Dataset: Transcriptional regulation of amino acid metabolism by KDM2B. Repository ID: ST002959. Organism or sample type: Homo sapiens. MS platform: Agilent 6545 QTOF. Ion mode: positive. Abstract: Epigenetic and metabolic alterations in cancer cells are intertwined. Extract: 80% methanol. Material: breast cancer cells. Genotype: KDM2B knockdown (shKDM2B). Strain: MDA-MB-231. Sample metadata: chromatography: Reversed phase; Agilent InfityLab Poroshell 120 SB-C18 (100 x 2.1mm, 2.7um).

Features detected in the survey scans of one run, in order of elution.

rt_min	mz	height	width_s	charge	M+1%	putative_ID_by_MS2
0.98	300.645	4.1e6	7	2	21
1.03	102.970	6.4e6	5	-	-
1.03	232.998	3.4e6	4	1	23
1.03	218.983	2.2e6	4	1	25
1.04	119.019	3.9e7	5	1	13
1.04	133.034	2.9e7	5	1	13
1.04	105.003	1.8e7	5	1	13
1.04	137.029	8.8e6	5	1	13
1.04	147.013	8.0e6	5	1	12
1.04	134.996	7.9e6	5	-	-
1.04	101.009	7.8e6	5	1	12
1.04	116.986	7.1e6	5	-	-
1.04	120.981	6.5e6	5	-	-
1.04	165.024	5.5e6	3	1	11
1.04	151.045	5.3e6	3	1	14
1.04	123.014	4.8e6	5	1	16
1.04	86.993	4.4e6	5	-	-
1.04	102.115	3.9e6	7	-	-
1.04	84.960	2.9e6	5	-	-
1.04	162.991	2.9e6	5	-	-
1.04	142.035	2.8e6	4	-	-
1.04	179.040	2.3e6	4	-	-
1.04	128.019	2.3e6	5	-	-
1.04	93.602	1.8e6	7	-	-
1.05	318.937	1.7e6	3	-	-
1.06	204.957	7.3e6	3	-	-
1.06	220.934	2.7e6	3	-	-
1.06	168.995	1.5e6	3	-	-
1.07	203.223	8.7e7	5	1	11	Spermine, C10H26N4 [M+H]+
1.07	272.944	7.5e6	3	1	13
1.07	408.918	5.4e6	3	1	16
1.07	340.931	5.4e6	3	1	14
1.07	476.906	4.3e6	3	1	18
1.07	544.892	3.3e6	3	-	-
1.07	612.879	3.0e6	3	1	24
1.07	680.866	2.3e6	3	1	36
1.07	748.854	2.3e6	3	-	-
1.07	288.921	2.2e6	3	-	-
1.07	424.896	1.6e6	3	-	-
1.07	356.909	1.5e6	3	-	-
1.08	226.951	1.1e8	3	1	3
1.08	362.925	3.5e7	3	1	6
1.08	294.939	3.1e7	3	1	5
1.08	430.913	3.1e7	3	1	6
1.08	498.901	2.2e7	3	1	8
1.08	566.889	2.0e7	3	-	-
1.08	634.874	1.7e7	3	1	11
1.08	702.861	1.5e7	3	-	-
1.08	770.847	9.5e6	3	-	-
1.08	242.925	8.4e6	3	-	-
1.08	378.900	3.2e6	3	-	-
1.08	446.887	2.8e6	3	-	-
1.08	514.875	1.7e6	3	-	-
1.09	146.165	2.2e8	7	1	8	C7H20N3+
1.09	90.977	7.3e7	4	1	1
1.09	158.964	4.5e7	3	-	-
1.09	368.891	9.4e6	2	-	-
1.09	112.112	5.5e6	7	1	7	C7H14N+
1.09	310.912	3.1e6	3	-	-
1.09	365.275	2.0e6	4	1	19
1.09	106.951	1.8e6	3	-	-
1.09	174.938	1.6e6	3	-	-
1.10	129.139	1.8e7	6	1	8	C7H17N2+
1.10	300.905	1.5e7	3	-	-
1.10	232.917	1.3e7	3	-	-
1.10	308.217	1.2e7	4	1	14	C13H30N3O5+
1.10	278.922	9.5e6	3	-	-
1.10	420.884	4.5e6	2	-	-
1.10	120.966	4.0e6	3	-	-
1.10	89.108	4.0e6	7	1	5
1.10	210.935	3.6e6	3	-	-
1.10	330.894	2.9e6	2	-	-
1.10	251.159	2.8e6	7	1	13
1.10	218.186	2.1e6	4	-	-
1.10	354.893	2.0e6	2	-	-
1.10	160.180	1.7e6	6	1	10
1.10	248.891	1.5e6	3	-	-
1.12	164.930	5.1e7	3	-	-
1.12	142.948	4.7e7	3	-	-
1.12	216.922	3.0e7	3	1	2
1.12	290.875	8.8e6	3	-	-
1.12	268.893	7.6e6	3	-	-
1.12	262.906	6.5e6	3	-	-
1.12	180.904	4.5e6	3	-	-
1.12	276.878	3.6e6	2	-	-
1.12	348.834	3.4e6	2	-	-
1.12	224.885	3.3e6	3	-	-
1.12	320.865	3.1e6	3	-	-
1.12	292.872	2.8e6	3	-	-
1.12	406.793	2.3e6	2	-	-
1.12	344.866	2.3e6	2	-	-
1.12	350.831	2.1e6	2	-	-
1.12	408.789	1.9e6	2	-	-
1.12	244.870	1.6e6	2	-	-
1.12	84.081	1.5e6	6	-	-	C5H10N+
1.18	80.948	5.3e7	5	-	-
1.18	216.922	2.8e7	3	1	2
1.18	82.945	2.2e7	5	-	-
1.18	206.893	2.2e7	3	-	-
1.18	90.977	2.0e7	3	-	-
